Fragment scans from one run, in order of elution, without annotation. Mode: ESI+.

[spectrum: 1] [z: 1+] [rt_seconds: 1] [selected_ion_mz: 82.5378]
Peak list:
55.0549, 0.011
56.0501, 0.014
62.0244, 0.203
71.0297, 1.000
80.0349, 0.043

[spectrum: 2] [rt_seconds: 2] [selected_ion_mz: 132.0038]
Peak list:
56.9655, 0.062
60.9871, 0.140
61.0113, 0.394
68.0501, 0.066
72.9377, 0.062
78.9976, 0.161
80.9932, 0.070
97.0080, 0.380
99.0036, 0.789
122.0194, 1.000

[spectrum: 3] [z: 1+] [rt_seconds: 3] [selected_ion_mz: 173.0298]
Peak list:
67.9355, 0.068
78.9975, 0.081
90.9037, 0.370
97.0080, 0.142
99.0037, 0.504
122.0194, 1.000
131.9298, 0.071
132.0036, 0.179
149.9403, 0.174
150.0141, 0.752

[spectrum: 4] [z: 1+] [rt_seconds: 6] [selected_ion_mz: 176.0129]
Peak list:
60.9871, 0.069
63.0028, 0.047
78.9976, 0.365
81.0010, 0.046
84.9602, 0.033
97.0080, 1.000
106.9922, 0.402
125.0026, 1.000
158.0028, 0.245
176.0132, 0.127

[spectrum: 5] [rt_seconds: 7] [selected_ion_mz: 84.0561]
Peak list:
56.0501, 0.145
84.0561, 1.000

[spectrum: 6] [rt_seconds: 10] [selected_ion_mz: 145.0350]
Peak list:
60.9871, 0.137
62.9297, 0.063
75.0266, 0.133
78.9976, 0.174
84.9602, 0.039
93.0371, 0.205
97.0080, 0.306
99.0445, 0.089
121.9663, 0.075
122.0194, 1.000

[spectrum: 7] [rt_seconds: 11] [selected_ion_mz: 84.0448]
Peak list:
56.0501, 0.175
84.0449, 1.000

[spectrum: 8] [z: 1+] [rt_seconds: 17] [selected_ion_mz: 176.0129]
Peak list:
60.9871, 0.073
63.0027, 0.038
78.9976, 0.420
88.9528, 0.039
97.0080, 0.958
106.9922, 0.383
122.0192, 0.042
125.0026, 1.000
158.0028, 0.288
176.0133, 0.140

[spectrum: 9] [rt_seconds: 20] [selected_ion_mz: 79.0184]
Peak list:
56.9654, 1.000
58.5052, 0.109
61.0113, 0.014
63.9984, 0.046
67.5105, 0.277
76.5157, 0.034
79.0184, 0.016
79.0217, 0.061

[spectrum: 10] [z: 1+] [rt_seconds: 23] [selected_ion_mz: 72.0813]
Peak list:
53.0393, 0.012
55.0184, 0.032
55.0549, 0.352
56.0502, 0.012
57.0579, 0.112
72.0814, 1.000

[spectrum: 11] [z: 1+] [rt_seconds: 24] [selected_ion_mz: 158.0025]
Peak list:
54.9475, 0.202
60.9870, 0.049
70.9423, 0.196
78.9975, 0.318
88.9527, 0.094
97.0080, 1.000
106.9922, 0.249
111.9686, 0.390
125.0026, 0.793
129.9789, 0.143

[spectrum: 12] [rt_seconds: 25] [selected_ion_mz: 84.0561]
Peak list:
54.0230, 0.006
56.0501, 0.134
67.0298, 0.010
84.0561, 1.000

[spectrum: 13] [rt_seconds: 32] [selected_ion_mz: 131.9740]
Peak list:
60.9871, 0.134
61.0113, 0.409
68.0500, 0.076
72.9377, 0.055
78.9975, 0.187
80.9932, 0.074
90.9036, 0.077
97.0080, 0.357
99.0036, 0.710
122.0193, 1.000

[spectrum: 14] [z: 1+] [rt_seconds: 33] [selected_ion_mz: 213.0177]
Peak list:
56.9654, 0.070
84.9602, 1.000
88.0761, 0.058
93.0372, 0.037
102.9705, 0.124
120.9809, 0.041
125.9863, 0.090
143.9967, 0.151
168.9743, 0.040
174.9846, 0.081

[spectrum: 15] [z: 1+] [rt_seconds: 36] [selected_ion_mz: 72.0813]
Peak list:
53.0392, 0.010
55.0185, 0.036
55.0549, 0.423
56.0502, 0.008
57.0579, 0.131
72.0814, 1.000

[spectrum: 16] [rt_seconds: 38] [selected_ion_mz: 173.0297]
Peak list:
67.9355, 0.078
78.9976, 0.090
80.9932, 0.079
90.9036, 0.384
97.0079, 0.125
99.0036, 0.507
122.0194, 1.000
132.0036, 0.169
149.9403, 0.187
150.0141, 0.856

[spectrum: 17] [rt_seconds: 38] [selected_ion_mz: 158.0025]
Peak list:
54.9475, 0.210
56.9655, 0.042
70.9424, 0.221
78.9976, 0.320
88.9528, 0.078
97.0080, 1.000
106.9922, 0.275
111.9686, 0.443
125.0026, 0.893
129.9789, 0.191

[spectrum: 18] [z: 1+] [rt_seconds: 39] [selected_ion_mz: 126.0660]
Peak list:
56.9654, 0.175
71.9525, 0.026
84.0561, 0.020
84.9602, 1.000
102.9706, 0.137
108.0447, 0.011
120.9809, 0.029

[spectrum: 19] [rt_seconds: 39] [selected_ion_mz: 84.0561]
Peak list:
56.0501, 0.135
67.0298, 0.007
84.0561, 1.000

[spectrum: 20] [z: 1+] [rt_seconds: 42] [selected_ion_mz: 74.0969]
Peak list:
53.0030, 0.005
56.0501, 0.349
57.0341, 0.113
57.0579, 0.006
57.0705, 0.036
74.0970, 1.000

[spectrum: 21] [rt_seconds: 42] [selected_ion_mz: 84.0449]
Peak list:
56.0501, 0.192
67.0296, 0.009
84.0449, 1.000

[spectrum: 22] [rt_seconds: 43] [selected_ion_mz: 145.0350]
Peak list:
60.9871, 0.101
62.9297, 0.050
75.0266, 0.121
78.9975, 0.158
93.0370, 0.199
97.0079, 0.314
99.0036, 0.038
99.0444, 0.093
121.9662, 0.077
122.0193, 1.000

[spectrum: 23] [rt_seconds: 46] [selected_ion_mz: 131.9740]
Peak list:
60.9871, 0.174
61.0113, 0.394
68.0500, 0.049
72.9376, 0.050
78.9975, 0.190
80.9932, 0.082
90.9036, 0.073
97.0079, 0.361
99.0036, 0.705
122.0193, 1.000

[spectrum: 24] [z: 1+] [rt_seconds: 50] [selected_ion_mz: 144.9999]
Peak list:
60.9871, 0.097
62.9297, 0.065
75.0266, 0.130
78.9976, 0.153
84.9602, 0.049
93.0371, 0.207
97.0080, 0.337
99.0444, 0.084
121.9663, 0.062
122.0194, 1.000

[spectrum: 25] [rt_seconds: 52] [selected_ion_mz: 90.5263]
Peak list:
56.9654, 1.000
70.0132, 0.057
79.0184, 0.075

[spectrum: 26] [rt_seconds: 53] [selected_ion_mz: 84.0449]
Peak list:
56.0501, 0.204
67.0297, 0.015
84.0449, 1.000

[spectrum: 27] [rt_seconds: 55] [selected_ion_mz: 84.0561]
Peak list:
56.0501, 0.116
84.0561, 1.000

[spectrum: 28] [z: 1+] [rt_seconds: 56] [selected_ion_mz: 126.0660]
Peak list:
56.9654, 0.164
71.9524, 0.027
84.0561, 0.024
84.9602, 1.000
85.0513, 0.012
102.9705, 0.131
108.0447, 0.014
120.9809, 0.026
126.0663, 0.011

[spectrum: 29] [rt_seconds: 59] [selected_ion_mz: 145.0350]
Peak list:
60.9871, 0.157
62.9297, 0.062
75.0266, 0.143
78.9976, 0.172
84.9602, 0.041
93.0371, 0.201
97.0080, 0.313
99.0445, 0.094
121.9663, 0.071
122.0194, 1.000

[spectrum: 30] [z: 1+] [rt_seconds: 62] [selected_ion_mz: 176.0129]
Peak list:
60.9870, 0.068
78.9975, 0.363
81.0011, 0.033
97.0080, 1.000
106.9922, 0.371
122.0192, 0.048
125.0026, 0.982
130.0169, 0.047
158.0028, 0.231
176.0134, 0.160

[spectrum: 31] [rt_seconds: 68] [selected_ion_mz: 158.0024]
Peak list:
54.9475, 0.258
60.9870, 0.061
70.9423, 0.217
78.9975, 0.335
88.9528, 0.111
97.0079, 1.000
106.9922, 0.325
111.9685, 0.504
125.0026, 0.939
129.9788, 0.201

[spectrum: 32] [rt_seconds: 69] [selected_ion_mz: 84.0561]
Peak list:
56.0501, 0.110
84.0561, 1.000

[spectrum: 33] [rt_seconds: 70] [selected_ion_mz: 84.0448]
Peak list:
56.0501, 0.209
67.0296, 0.011
84.0449, 1.000

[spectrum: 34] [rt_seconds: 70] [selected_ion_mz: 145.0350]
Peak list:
60.9871, 0.110
62.9297, 0.057
75.0266, 0.107
78.9975, 0.149
84.9602, 0.041
93.0370, 0.203
97.0079, 0.299
99.0443, 0.096
121.9662, 0.080
122.0193, 1.000

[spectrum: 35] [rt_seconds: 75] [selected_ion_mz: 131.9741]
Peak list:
60.9871, 0.132
61.0113, 0.342
68.0500, 0.056
72.9377, 0.058
78.9975, 0.165
80.9932, 0.065
90.9037, 0.070
97.0080, 0.362
99.0036, 0.732
122.0193, 1.000

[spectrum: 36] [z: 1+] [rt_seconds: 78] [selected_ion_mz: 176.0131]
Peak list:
60.9871, 0.061
78.9976, 0.345
81.0010, 0.066
97.0080, 1.000
106.9922, 0.367
122.0194, 0.056
125.0026, 0.990
130.0169, 0.058
158.0027, 0.258
176.0134, 0.134

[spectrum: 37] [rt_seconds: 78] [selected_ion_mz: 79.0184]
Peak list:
56.9654, 1.000
58.5053, 0.107
63.9984, 0.038
67.5105, 0.273
70.0132, 0.010
76.5157, 0.033
79.0183, 0.016
79.0217, 0.049

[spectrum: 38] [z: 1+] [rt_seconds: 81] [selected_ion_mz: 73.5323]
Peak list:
51.0580, 1.000
53.0393, 0.017
55.0549, 0.218
56.0501, 0.176
58.0658, 0.430
65.0736, 0.034
67.0548, 0.031
68.0501, 0.042
70.0657, 0.161
71.0296, 0.024

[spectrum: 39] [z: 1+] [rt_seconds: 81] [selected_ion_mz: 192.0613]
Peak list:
68.9827, 0.190
82.0143, 0.123
86.9932, 0.337
100.0247, 0.407
105.0035, 0.368
110.0089, 0.083
118.0350, 0.121
128.0193, 1.000
132.9027, 0.067
146.0297, 0.172

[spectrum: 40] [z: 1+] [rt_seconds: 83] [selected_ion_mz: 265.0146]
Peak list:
98.9780, 0.123
116.9884, 0.213
126.9727, 0.050
134.9988, 0.276
144.9831, 0.154
162.9935, 0.363
172.9779, 0.087
190.9885, 0.385
200.9727, 0.245
218.9833, 1.000

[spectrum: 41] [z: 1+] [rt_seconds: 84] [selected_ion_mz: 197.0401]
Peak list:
68.9827, 0.260
82.0143, 0.199
86.9932, 0.360
100.0247, 0.374
105.0035, 0.204
110.0089, 0.147
118.0350, 0.067
128.0193, 1.000
146.0296, 0.117
179.1063, 0.034

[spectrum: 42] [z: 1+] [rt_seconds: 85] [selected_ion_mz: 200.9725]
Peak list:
56.9654, 0.225
84.9602, 1.000
102.9706, 0.138
116.9885, 0.089
131.9968, 0.097
134.9988, 0.376
153.0093, 0.129
162.9936, 0.384
183.0075, 0.089
190.9884, 0.195

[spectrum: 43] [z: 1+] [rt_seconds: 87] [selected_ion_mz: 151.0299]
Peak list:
68.9827, 0.380
69.9835, 1.000
82.0143, 0.206
83.0150, 0.708
86.9932, 0.261
87.9940, 0.685
101.0255, 0.563
111.0096, 0.402
128.0193, 0.183
129.0199, 0.870

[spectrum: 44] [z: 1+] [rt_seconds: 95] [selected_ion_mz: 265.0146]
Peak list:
98.9781, 0.150
116.9885, 0.250
126.9727, 0.070
134.9989, 0.274
144.9831, 0.185
162.9937, 0.375
172.9780, 0.122
190.9886, 0.368
200.9728, 0.271
218.9834, 1.000

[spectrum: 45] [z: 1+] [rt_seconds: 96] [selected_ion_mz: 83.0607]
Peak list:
51.0168, 0.153
59.9992, 0.051
60.0221, 0.162
62.0244, 0.420
63.0232, 0.529
64.9554, 0.045
71.0297, 0.791
72.0284, 1.000
80.0349, 0.052
83.0609, 0.108

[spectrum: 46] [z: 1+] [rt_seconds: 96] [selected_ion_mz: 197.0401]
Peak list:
56.9654, 0.023
68.9828, 0.486
82.0143, 0.339
86.9932, 0.345
100.0247, 0.320
105.0036, 0.104
110.0090, 0.251
118.0351, 0.035
128.0194, 1.000
146.0297, 0.084

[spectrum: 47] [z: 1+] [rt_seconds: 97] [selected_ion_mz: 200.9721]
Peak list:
56.9654, 0.249
84.9602, 1.000
102.9705, 0.139
116.9885, 0.084
131.9968, 0.084
134.9989, 0.342
153.0093, 0.134
162.9936, 0.373
190.9885, 0.180
200.9727, 0.084

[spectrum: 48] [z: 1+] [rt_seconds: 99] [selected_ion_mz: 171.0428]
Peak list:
70.9803, 0.318
84.0118, 0.227
88.9530, 1.000
88.9907, 0.339
102.0222, 0.362
107.0011, 0.176
112.0065, 0.161
120.0326, 0.133
130.0168, 0.853
148.0272, 0.163

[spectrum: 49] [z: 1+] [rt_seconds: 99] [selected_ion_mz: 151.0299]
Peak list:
68.9827, 0.377
69.9835, 1.000
82.0143, 0.173
83.0151, 0.705
86.9932, 0.233
87.9940, 0.667
101.0255, 0.512
111.0097, 0.374
128.0193, 0.182
129.0199, 0.803

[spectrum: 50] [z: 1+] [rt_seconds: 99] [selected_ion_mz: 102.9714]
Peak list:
56.9654, 0.148
60.9583, 1.000
70.0131, 0.011
72.0096, 0.092
78.9688, 0.010
79.0184, 0.029
81.0148, 0.324
84.9602, 0.076
85.9635, 0.067
90.0200, 0.039

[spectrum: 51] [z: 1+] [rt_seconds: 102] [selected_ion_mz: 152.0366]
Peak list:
69.9835, 0.029
70.9803, 0.658
84.0118, 0.419
88.9907, 0.651
102.0222, 0.672
107.0011, 0.345
112.0065, 0.199
120.0326, 0.089
130.0169, 1.000
148.0273, 0.092

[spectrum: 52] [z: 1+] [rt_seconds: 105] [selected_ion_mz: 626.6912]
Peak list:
122.9247, 1.000
206.8857, 0.955
290.8468, 0.106

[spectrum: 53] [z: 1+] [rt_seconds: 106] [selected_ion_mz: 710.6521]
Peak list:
94.9300, 0.012
122.9247, 0.857
206.8857, 1.000
222.9880, 0.017
290.8469, 0.189

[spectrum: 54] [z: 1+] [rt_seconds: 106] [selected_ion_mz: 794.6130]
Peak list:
94.9299, 0.010
122.9247, 0.920
206.8857, 1.000
222.9878, 0.021
290.8468, 0.357

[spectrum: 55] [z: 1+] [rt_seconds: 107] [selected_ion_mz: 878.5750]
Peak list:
94.9301, 0.015
122.9246, 0.908
124.9228, 0.011
181.9615, 0.019
204.8699, 0.019
206.8856, 1.000
208.9723, 0.013
222.9878, 0.103
290.8467, 0.507
306.9490, 0.017

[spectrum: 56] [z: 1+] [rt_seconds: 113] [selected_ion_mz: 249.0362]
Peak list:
101.0087, 0.778
119.0191, 1.000
129.0033, 0.456
131.0189, 0.235
143.0189, 0.522
147.0137, 0.937
159.0138, 0.150
161.0293, 0.266
173.0293, 0.128
189.0243, 0.664

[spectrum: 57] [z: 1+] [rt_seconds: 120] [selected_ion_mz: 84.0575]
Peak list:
56.0501, 0.217
74.9831, 0.006
84.0561, 1.000

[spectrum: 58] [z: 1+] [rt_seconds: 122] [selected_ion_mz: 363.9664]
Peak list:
52.9702, 0.067
55.0294, 0.070
120.1216, 0.063
130.9391, 0.064
139.9145, 1.000
172.9254, 0.064
196.9323, 0.068
197.8733, 0.069
254.0488, 0.069
262.9479, 0.108

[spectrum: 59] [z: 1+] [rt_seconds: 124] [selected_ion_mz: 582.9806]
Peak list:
139.9146, 1.000
202.9400, 0.196
215.8828, 0.314
300.9766, 0.067
310.3695, 0.065
314.2303, 0.071
413.0033, 0.064
447.6666, 0.067
488.1836, 0.061
559.9931, 0.062

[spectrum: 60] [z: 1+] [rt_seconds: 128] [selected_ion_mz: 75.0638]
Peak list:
57.0454, 0.742
57.0535, 0.172
58.0294, 1.000
68.0932, 0.024
68.8875, 0.025

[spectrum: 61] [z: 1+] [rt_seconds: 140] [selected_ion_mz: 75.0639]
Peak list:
56.9654, 0.046
57.0454, 0.759
57.0535, 0.243
58.0294, 1.000
58.0532, 0.026

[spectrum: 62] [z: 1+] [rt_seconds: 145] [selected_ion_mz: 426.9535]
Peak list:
56.9655, 0.115
98.9757, 0.263
110.9756, 0.089
116.9861, 0.076
128.9859, 0.104
139.9146, 1.000
201.0068, 0.100
219.0174, 0.068
261.0277, 0.177
279.0384, 0.073

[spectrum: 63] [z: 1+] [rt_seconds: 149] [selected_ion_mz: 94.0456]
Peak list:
57.0286, 0.010
60.0640, 0.011
62.0245, 0.219
67.0296, 0.049
71.0297, 1.000
80.0350, 0.046
82.0142, 0.016

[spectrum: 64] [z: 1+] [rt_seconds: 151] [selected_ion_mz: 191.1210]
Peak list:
55.9350, 0.580
56.9654, 1.000
72.9377, 0.172
105.9351, 0.157
123.9455, 0.157
128.9508, 0.560
128.9860, 0.163
146.9612, 0.365
146.9964, 0.174
176.9804, 0.391

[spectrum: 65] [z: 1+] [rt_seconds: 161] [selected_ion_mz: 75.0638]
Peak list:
52.9477, 0.021
56.9654, 0.440
57.0454, 0.843
57.0535, 0.149
58.0294, 1.000
58.0532, 0.024
61.9891, 0.020

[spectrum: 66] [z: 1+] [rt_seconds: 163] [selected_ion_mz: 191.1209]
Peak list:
55.9351, 0.339
56.9654, 1.000
84.9602, 0.171
128.9508, 0.263
128.9859, 0.131
146.9612, 0.166
146.9964, 0.122
162.9912, 0.109
165.0069, 0.103
176.9803, 0.283

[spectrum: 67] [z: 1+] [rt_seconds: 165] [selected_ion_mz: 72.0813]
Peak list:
53.0392, 0.021
55.0185, 0.037
55.0549, 0.707
56.0501, 0.027
57.0580, 0.219
72.0813, 1.000

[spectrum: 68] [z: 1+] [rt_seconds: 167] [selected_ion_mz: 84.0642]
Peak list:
53.0029, 0.055
56.0501, 1.000

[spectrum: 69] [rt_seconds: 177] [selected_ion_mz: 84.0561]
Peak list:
56.0501, 0.144
67.0297, 0.007
84.0561, 1.000

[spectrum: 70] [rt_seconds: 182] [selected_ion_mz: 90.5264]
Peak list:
56.9655, 1.000
70.0132, 0.036
72.9376, 0.048
79.0184, 0.137
88.0235, 0.020

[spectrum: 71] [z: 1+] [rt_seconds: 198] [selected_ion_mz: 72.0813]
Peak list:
53.0392, 0.012
55.0184, 0.037
55.0549, 0.416
56.0501, 0.015
57.0579, 0.153
66.9258, 0.007
72.0813, 1.000

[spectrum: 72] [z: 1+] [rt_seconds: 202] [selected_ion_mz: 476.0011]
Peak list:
56.9654, 0.842
98.9757, 0.801
116.9861, 0.431
118.9476, 0.147
185.9895, 0.288
202.0207, 0.550
220.0312, 0.199
244.0311, 0.243
260.0261, 0.663
278.0366, 1.000

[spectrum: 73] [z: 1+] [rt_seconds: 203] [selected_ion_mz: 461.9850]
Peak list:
56.9654, 0.905
98.9757, 0.875
116.9860, 0.377
134.9787, 0.229
188.0051, 0.815
206.0157, 0.304
237.9875, 0.286
246.0104, 0.318
264.0209, 1.000
279.9979, 0.220

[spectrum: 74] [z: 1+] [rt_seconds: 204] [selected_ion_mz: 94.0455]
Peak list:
62.0244, 0.251
67.0296, 0.084
71.0296, 1.000
80.0348, 0.030
82.0143, 0.025
91.8984, 0.019

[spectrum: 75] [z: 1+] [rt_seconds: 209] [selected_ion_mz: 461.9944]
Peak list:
56.9654, 0.793
98.9757, 0.912
116.9860, 0.282
134.9787, 0.295
188.0050, 0.872
206.0155, 0.290
237.9873, 0.281
246.0103, 0.319
264.0208, 1.000
279.9980, 0.208

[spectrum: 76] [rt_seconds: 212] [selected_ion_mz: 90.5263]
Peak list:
56.9654, 1.000
70.0131, 0.036
72.9377, 0.016
79.0183, 0.091
88.0236, 0.011

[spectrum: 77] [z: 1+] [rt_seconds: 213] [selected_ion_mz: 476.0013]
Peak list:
56.9654, 0.810
88.9373, 0.143
98.9757, 0.740
116.9861, 0.302
185.9894, 0.225
202.0206, 0.433
220.0311, 0.161
244.0312, 0.209
260.0259, 0.605
278.0366, 1.000

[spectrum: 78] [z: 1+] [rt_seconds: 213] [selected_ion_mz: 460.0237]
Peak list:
119.0190, 0.141
140.0555, 0.157
186.0431, 0.306
204.0537, 0.667
217.0379, 0.135
218.0276, 0.320
220.0489, 0.141
244.0483, 0.153
262.0589, 1.000
380.0815, 0.204

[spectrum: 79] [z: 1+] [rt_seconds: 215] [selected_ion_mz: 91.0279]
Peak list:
56.9654, 1.000
59.0070, 0.035
60.0045, 0.028
65.0393, 0.123
66.9081, 0.035
68.0122, 0.044
72.9377, 0.323
73.0402, 0.028
79.0184, 0.035
82.1065, 0.032

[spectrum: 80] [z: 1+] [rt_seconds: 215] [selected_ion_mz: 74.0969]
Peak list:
56.0501, 0.308
57.0341, 0.106
57.0705, 0.018
58.9647, 0.008
72.0342, 0.007
74.0970, 1.000

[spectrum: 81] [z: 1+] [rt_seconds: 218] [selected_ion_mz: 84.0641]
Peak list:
56.0501, 1.000
67.0548, 0.047

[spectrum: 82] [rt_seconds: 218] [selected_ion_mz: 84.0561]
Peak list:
51.0126, 0.005
56.0501, 0.132
84.0561, 1.000

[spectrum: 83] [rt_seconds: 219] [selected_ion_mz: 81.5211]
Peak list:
56.9654, 1.000
77.0516, 0.065
79.0548, 0.224

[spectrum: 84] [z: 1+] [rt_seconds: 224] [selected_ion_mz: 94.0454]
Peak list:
55.0801, 0.012
62.0244, 0.175
67.0296, 0.113
71.0297, 1.000
75.9229, 0.014
80.0348, 0.042
82.0144, 0.016
86.1079, 0.013

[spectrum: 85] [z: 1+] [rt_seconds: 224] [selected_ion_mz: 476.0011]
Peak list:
56.9654, 0.684
98.9757, 0.659
116.9861, 0.322
185.9895, 0.229
202.0207, 0.452
220.0311, 0.130
244.0311, 0.206
252.0032, 0.136
260.0260, 0.568
278.0366, 1.000

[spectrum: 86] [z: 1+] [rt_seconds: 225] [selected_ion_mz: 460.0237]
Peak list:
119.0190, 0.149
131.0190, 0.161
140.0555, 0.161
186.0431, 0.276
204.0537, 0.605
218.0276, 0.395
236.0258, 0.196
244.0486, 0.154
262.0590, 1.000
380.0818, 0.173

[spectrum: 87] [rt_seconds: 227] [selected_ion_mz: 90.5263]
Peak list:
56.9654, 1.000
70.0131, 0.045
72.9378, 0.023
79.0184, 0.107
88.0236, 0.020

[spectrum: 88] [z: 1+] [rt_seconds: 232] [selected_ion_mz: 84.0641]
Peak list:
56.0501, 1.000

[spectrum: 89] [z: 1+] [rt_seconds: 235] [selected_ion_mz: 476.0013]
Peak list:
56.9654, 0.827
88.9373, 0.135
98.9757, 0.771
116.9861, 0.322
185.9895, 0.213
202.0207, 0.443
220.0312, 0.152
244.0311, 0.213
260.0260, 0.580
278.0366, 1.000

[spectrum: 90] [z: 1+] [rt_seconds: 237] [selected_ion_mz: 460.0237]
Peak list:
119.0190, 0.137
131.0189, 0.148
140.0555, 0.162
186.0431, 0.305
204.0537, 0.582
218.0277, 0.399
236.0257, 0.163
244.0486, 0.112
262.0591, 1.000
380.0807, 0.289

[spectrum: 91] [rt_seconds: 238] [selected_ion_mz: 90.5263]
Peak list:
56.9654, 1.000
70.0131, 0.034
72.9376, 0.019
79.0184, 0.160
88.0236, 0.022

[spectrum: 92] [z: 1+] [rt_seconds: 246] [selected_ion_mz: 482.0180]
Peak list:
55.0549, 0.250
104.9925, 0.196
142.9385, 1.000
144.9908, 0.134
181.0271, 0.081
199.0378, 0.227
200.0172, 0.088
240.0101, 0.365
241.0115, 0.182
382.0562, 0.184

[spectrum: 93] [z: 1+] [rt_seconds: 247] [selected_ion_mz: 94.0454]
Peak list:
62.0244, 0.185
71.0297, 1.000
80.0349, 0.043
82.0143, 0.021

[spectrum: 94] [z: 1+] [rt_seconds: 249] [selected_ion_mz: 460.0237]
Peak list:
119.0190, 0.146
140.0555, 0.162
186.0431, 0.308
204.0536, 0.588
217.0376, 0.114
218.0277, 0.803
236.0256, 0.160
244.0484, 0.115
262.0590, 1.000
380.0807, 0.462

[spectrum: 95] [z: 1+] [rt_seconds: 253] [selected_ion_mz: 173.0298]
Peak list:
78.9976, 0.089
80.9932, 0.075
86.0969, 0.080
90.9036, 0.087
97.0079, 0.145
98.9757, 0.091
99.0036, 0.509
122.0194, 1.000
132.0036, 0.183
150.0141, 0.878

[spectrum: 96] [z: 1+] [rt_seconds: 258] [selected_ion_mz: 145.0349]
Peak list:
60.9871, 0.160
62.9297, 0.040
75.0266, 0.075
78.9976, 0.189
93.0371, 0.103
97.0080, 0.285
99.0037, 0.033
104.0089, 0.023
121.9663, 0.047
122.0194, 1.000

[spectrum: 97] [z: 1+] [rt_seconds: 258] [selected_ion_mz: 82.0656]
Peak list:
52.0189, 0.044
53.0028, 1.000
53.9981, 0.142
55.0549, 0.054
60.9827, 0.034
62.0245, 0.159
67.9899, 0.091
71.0296, 0.690
80.0581, 0.037
82.0656, 0.135

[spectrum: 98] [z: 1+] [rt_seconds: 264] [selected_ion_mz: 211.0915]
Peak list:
68.9827, 0.079
78.9975, 0.093
84.9602, 0.074
86.9932, 0.150
97.0079, 0.170
99.0036, 1.000
100.0247, 0.072
105.0035, 0.229
126.9982, 0.258
128.0193, 0.217

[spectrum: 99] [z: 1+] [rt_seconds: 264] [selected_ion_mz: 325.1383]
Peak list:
56.9654, 0.036
75.0266, 0.285
84.9602, 0.073
93.0370, 0.693
118.0653, 0.086
146.0599, 1.000
218.1796, 0.082
260.9326, 0.035
273.8138, 0.032
288.7511, 0.032

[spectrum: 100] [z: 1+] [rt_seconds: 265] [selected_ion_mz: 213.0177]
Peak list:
55.0549, 0.045
56.9654, 0.085
84.9602, 1.000
88.0761, 0.054
93.0371, 0.043
102.9706, 0.143
107.0010, 0.047
125.9863, 0.065
130.0168, 0.049
143.9967, 0.170

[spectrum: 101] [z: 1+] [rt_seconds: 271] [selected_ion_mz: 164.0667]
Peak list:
60.9871, 0.063
78.9975, 0.081
97.0079, 0.155
100.0247, 0.111
118.0350, 0.041
119.0190, 0.046
122.0193, 1.000
143.0188, 0.053
146.0599, 0.089
155.0187, 0.051

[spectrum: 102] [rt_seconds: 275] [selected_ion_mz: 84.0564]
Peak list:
52.0188, 0.027
53.0028, 1.000
53.9981, 0.163
56.0501, 0.095
67.9899, 0.111
68.9976, 0.012
78.0092, 0.039
84.0561, 0.719

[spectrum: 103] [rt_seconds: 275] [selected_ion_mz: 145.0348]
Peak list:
60.9871, 0.104
62.9297, 0.076
75.0266, 0.078
78.9976, 0.151
93.0370, 0.152
97.0080, 0.311
99.0036, 0.040
104.0089, 0.026
121.9663, 0.086
122.0194, 1.000

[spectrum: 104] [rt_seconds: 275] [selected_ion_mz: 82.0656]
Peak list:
53.0028, 1.000
53.9981, 0.169
54.0107, 0.052
62.0245, 0.037
67.9899, 0.148
71.0296, 0.187
78.0092, 0.033
79.0649, 0.026
82.0656, 0.116

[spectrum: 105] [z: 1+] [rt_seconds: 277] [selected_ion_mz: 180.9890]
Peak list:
54.9475, 0.376
56.9654, 0.496
70.9424, 0.414
97.0080, 0.764
98.9757, 0.430
111.9686, 1.000
116.9861, 0.322
129.9789, 0.378
139.0345, 0.336
157.9737, 0.196

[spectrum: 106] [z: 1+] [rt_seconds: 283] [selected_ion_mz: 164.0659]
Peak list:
60.9871, 0.061
78.9976, 0.095
97.0080, 0.149
100.0247, 0.158
118.0350, 0.071
119.0191, 0.070
122.0194, 1.000
143.0189, 0.073
146.0599, 0.062
155.0188, 0.101

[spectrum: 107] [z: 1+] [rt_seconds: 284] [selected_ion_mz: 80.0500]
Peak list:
53.0029, 0.486
53.9981, 0.113
67.9899, 0.052
73.9784, 0.034
80.0500, 1.000

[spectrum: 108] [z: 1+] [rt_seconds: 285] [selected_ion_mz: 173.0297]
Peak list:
90.9037, 0.129
97.0079, 0.136
98.9756, 0.089
99.0036, 0.467
122.0194, 1.000
126.1010, 0.122
127.1042, 0.194
132.0035, 0.171
149.9402, 0.096
150.0141, 0.814

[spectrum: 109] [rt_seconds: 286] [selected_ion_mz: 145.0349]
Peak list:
60.9871, 0.131
62.9297, 0.069
75.0266, 0.075
78.9975, 0.200
93.0370, 0.094
97.0080, 0.280
99.0036, 0.036
104.0088, 0.024
121.9663, 0.092
122.0194, 1.000

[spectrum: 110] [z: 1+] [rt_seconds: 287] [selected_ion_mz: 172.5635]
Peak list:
85.0748, 0.025
90.9036, 0.025
99.0036, 0.062
99.0903, 0.037
109.0746, 0.250
122.0194, 0.115
126.1010, 1.000
127.1042, 0.024
132.0036, 0.022
150.0141, 0.099

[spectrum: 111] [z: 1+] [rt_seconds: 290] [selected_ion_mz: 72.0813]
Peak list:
53.0392, 0.014
55.0184, 0.008
55.0549, 0.500
56.0500, 0.012
57.0579, 0.183
72.0813, 1.000

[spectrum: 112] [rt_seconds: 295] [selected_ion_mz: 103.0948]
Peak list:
56.9655, 0.044
58.0145, 0.033
58.9615, 0.094
60.0450, 0.618
61.0403, 0.238
71.0297, 0.313
80.0349, 0.548
82.0143, 0.568
100.0247, 1.000
101.0254, 0.051

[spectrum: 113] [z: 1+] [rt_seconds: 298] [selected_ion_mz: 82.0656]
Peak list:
53.0029, 1.000
53.9981, 0.185
55.0184, 0.042
55.0548, 0.039
62.0244, 0.128
63.0208, 0.035
67.9898, 0.061
71.0297, 0.460
82.0657, 0.204

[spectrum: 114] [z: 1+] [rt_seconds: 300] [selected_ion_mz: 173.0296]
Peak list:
60.9871, 0.100
78.9976, 0.087
80.9932, 0.094
90.9036, 0.082
97.0079, 0.122
99.0036, 0.505
104.0089, 0.060
122.0194, 1.000
132.0036, 0.188
150.0141, 0.876

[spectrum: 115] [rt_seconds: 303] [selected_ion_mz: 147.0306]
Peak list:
55.0548, 0.065
56.0582, 0.089
60.9871, 0.078
64.9278, 0.104
78.9975, 0.120
97.0079, 0.219
123.9644, 0.121
124.0150, 1.000
142.0253, 0.093
147.0306, 0.052

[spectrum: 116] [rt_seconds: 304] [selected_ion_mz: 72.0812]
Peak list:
53.0393, 0.014
55.0185, 0.007
55.0549, 0.486
56.0501, 0.012
57.0580, 0.187
72.0814, 1.000

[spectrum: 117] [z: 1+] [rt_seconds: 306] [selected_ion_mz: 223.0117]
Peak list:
118.0653, 0.075
133.0522, 0.154
146.0599, 0.496
158.9698, 0.087
171.0551, 0.061
174.9847, 0.092
176.9804, 1.000
190.0319, 0.078
194.9910, 0.153
199.9963, 0.374

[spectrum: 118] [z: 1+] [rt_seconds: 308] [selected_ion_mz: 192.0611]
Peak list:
68.9827, 0.176
82.0143, 0.116
86.9932, 0.277
99.0036, 0.111
100.0247, 0.396
105.0036, 0.277
110.0089, 0.084
118.0350, 0.097
128.0194, 1.000
146.0297, 0.145

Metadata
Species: Arabidopsis thaliana
Instrument: Q Exactive
Sample: treatment: wounding; setting: far-red enriched light; genotype: sulfotransferase 2a mutant; time: 0 h after wounding; method: C18 reverse phase, positive ESI, Q Exactive; material: leaves; extract: methanol-water (1:1)
Data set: Athaliana WT mutant 0-6h positive mode
